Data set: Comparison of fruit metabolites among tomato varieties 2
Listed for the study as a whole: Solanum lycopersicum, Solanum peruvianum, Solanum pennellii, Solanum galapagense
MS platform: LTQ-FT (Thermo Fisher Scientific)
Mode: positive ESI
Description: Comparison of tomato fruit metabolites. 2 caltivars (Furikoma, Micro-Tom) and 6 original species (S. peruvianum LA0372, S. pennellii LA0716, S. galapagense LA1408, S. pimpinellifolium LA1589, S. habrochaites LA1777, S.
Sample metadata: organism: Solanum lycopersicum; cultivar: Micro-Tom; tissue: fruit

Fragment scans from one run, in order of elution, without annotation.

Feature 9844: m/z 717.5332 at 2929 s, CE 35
ProductMz  Rel. Int.
---------------------
576.355    10000

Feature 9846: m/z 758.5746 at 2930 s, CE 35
ProductMz  Rel. Int.
---------------------
433.019    1631
478.441    4263
496.077    3674
496.700    2375
502.286    10000
573.440    2556
575.326    5386
617.892    1411
740.488    1753
741.408    1019

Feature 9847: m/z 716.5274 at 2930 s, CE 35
ProductMz  Rel. Int.
---------------------
575.426    10000

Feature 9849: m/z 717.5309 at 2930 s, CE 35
ProductMz  Rel. Int.
---------------------
576.314    10000

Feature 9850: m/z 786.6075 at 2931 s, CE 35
ProductMz  Rel. Int.
---------------------
502.501    2827
504.375    9932
522.216    10000
553.595    9478
554.449    2727
608.526    3459
645.216    8545
740.323    3037
765.176    3127
768.335    8125

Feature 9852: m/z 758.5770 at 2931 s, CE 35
ProductMz  Rel. Int.
---------------------
319.234    1570
337.408    1775
496.345    2311
502.331    10000
573.511    2737
575.622    1858
576.524    2136
616.614    1938
617.478    1768
698.733    1492

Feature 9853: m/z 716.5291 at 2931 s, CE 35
ProductMz  Rel. Int.
---------------------
575.389    10000

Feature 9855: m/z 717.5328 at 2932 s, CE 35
ProductMz  Rel. Int.
---------------------
576.298    10000

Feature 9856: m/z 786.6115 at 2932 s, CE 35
ProductMz  Rel. Int.
---------------------
502.479    2822
504.322    5273
522.453    3789
553.432    10000
554.034    4482
575.354    2390
601.377    4978
645.179    7891
730.099    3538
768.741    3206

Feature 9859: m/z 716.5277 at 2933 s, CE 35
ProductMz  Rel. Int.
---------------------
575.423    10000

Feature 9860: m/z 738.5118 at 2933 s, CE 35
ProductMz  Rel. Int.
---------------------
597.453    10000

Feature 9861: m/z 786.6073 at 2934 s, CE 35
ProductMz  Rel. Int.
---------------------
504.474    6050
522.450    2974
553.753    9570
559.369    2957
601.338    4336
645.382    10000
679.812    1820
688.867    1790
740.619    2832
768.397    4341
